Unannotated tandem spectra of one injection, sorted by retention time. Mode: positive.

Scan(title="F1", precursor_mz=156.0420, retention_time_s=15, moz=[82.053, 93.045, 95.061, 110.071, 110.098, 114.056, 125.069], height=[674, 492, 503, 690, 321, 999, 373])

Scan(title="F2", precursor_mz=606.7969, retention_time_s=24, moz=[86.097, 110.071, 126.056, 129.102, 136.039, 136.076, 138.055, 139.058, 158.044, 168.065, 170.079, 182.044, 185.165, 186.076, 188.090, 195.088, 200.054, 206.103, 211.120, 213.159, 214.070, 235.145, 239.114, 244.092, 258.107, 259.092, 287.124, 381.152, 385.123, 403.134, 411.160, 450.197, 500.721, 501.223, 603.328, 606.796], height=[59, 80, 78, 120, 50, 90, 999, 63, 47, 303, 48, 175, 146, 56, 47, 57, 86, 39, 39, 83, 43, 43, 80, 77, 50, 66, 68, 41, 68, 98, 41, 92, 108, 53, 41, 218])

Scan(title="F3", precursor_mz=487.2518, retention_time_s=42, moz=[70.067, 86.097, 127.086, 133.060, 145.060, 155.081, 156.085, 183.149, 184.152, 211.144, 212.144, 214.117, 224.102, 229.116, 240.171, 241.172, 242.113, 243.113, 246.144, 268.165, 326.172, 327.203, 328.206, 343.197, 344.200, 355.196, 356.199, 400.218, 487.251], height=[126, 38, 63, 58, 82, 152, 25, 999, 121, 195, 24, 44, 33, 22, 74, 29, 425, 47, 125, 30, 43, 333, 60, 255, 58, 82, 25, 42, 40])

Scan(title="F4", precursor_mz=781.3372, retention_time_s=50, moz=[130.049, 136.075, 147.076, 173.056, 201.086, 218.115, 235.145, 245.075, 263.138, 284.088, 289.153, 302.098, 316.115, 320.160, 329.147, 347.157, 373.135, 401.169, 435.186, 436.190, 465.163, 472.200, 501.196, 519.204, 536.194, 536.237, 546.223, 564.230, 607.269, 608.270, 617.255, 618.270, 635.264, 636.265, 763.332, 781.338], height=[225, 320, 498, 231, 105, 571, 430, 176, 338, 135, 99, 406, 106, 119, 143, 90, 533, 198, 238, 116, 140, 138, 127, 315, 151, 229, 92, 385, 163, 92, 90, 140, 377, 162, 103, 999])

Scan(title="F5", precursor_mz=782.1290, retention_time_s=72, moz=[144.081, 145.083, 161.107, 162.111, 622.028, 623.031], height=[999, 111, 183, 20, 217, 26])

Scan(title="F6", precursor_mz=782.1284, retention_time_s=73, moz=[144.081, 145.084, 161.107, 162.110, 622.030, 623.029], height=[999, 107, 181, 29, 218, 36])

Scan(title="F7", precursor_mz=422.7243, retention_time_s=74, moz=[70.069, 72.081, 74.062, 84.080, 102.056, 114.056, 129.101, 141.099, 144.081, 145.083, 161.105, 167.082, 169.097, 170.098, 173.090, 183.148, 185.127, 186.125, 191.105, 213.087, 231.099, 240.135, 241.081, 268.166, 297.192, 351.241, 369.176, 395.189, 396.266], height=[39, 27, 27, 56, 33, 45, 208, 51, 999, 109, 66, 27, 148, 45, 30, 30, 24, 21, 64, 28, 39, 38, 28, 64, 28, 26, 37, 23, 38])

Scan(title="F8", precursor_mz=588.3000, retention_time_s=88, moz=[130.049, 143.047, 147.076, 148.078, 157.059, 184.069, 185.054, 185.166, 202.081, 213.127, 230.076, 231.078, 260.160, 261.161, 270.107, 301.151, 311.137, 312.122, 329.146, 330.149, 442.231, 558.016], height=[47, 56, 375, 56, 42, 97, 52, 54, 301, 44, 999, 164, 384, 71, 92, 94, 71, 67, 774, 107, 79, 134])

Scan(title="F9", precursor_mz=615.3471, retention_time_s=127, moz=[183.149, 211.143, 212.150, 258.155, 286.154, 287.157, 330.206, 468.295, 469.279, 496.285, 514.302, 553.351, 615.347], height=[105, 49, 35, 57, 183, 58, 157, 76, 41, 55, 73, 83, 999])

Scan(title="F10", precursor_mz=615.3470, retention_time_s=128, moz=[112.089, 183.150, 211.146, 231.062, 286.150, 330.202, 348.163, 366.179, 469.272, 496.295, 514.295, 553.345, 615.345], height=[50, 81, 68, 29, 159, 67, 33, 64, 34, 48, 69, 59, 999])

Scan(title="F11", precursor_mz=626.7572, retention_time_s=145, moz=[120.082, 129.065, 394.977, 457.984, 489.693, 541.012, 542.011, 623.034, 624.033, 625.035], height=[49, 42, 42, 42, 59, 80, 97, 499, 999, 118])

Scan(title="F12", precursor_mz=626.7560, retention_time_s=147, moz=[110.072, 120.081, 129.103, 415.977, 490.204, 540.007, 541.022, 542.021, 559.029, 622.016, 623.031, 623.100, 624.035, 625.040], height=[66, 78, 54, 67, 38, 58, 57, 75, 40, 42, 533, 39, 999, 124])

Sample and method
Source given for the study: food metagenome
Acquired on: maXis
Study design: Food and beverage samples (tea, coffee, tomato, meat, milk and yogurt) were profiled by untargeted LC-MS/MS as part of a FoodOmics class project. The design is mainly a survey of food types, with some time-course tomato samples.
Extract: ethanol
Method: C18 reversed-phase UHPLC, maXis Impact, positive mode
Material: beef
Dataset: Sytem wide MS class 2018 FoodOmics - Full
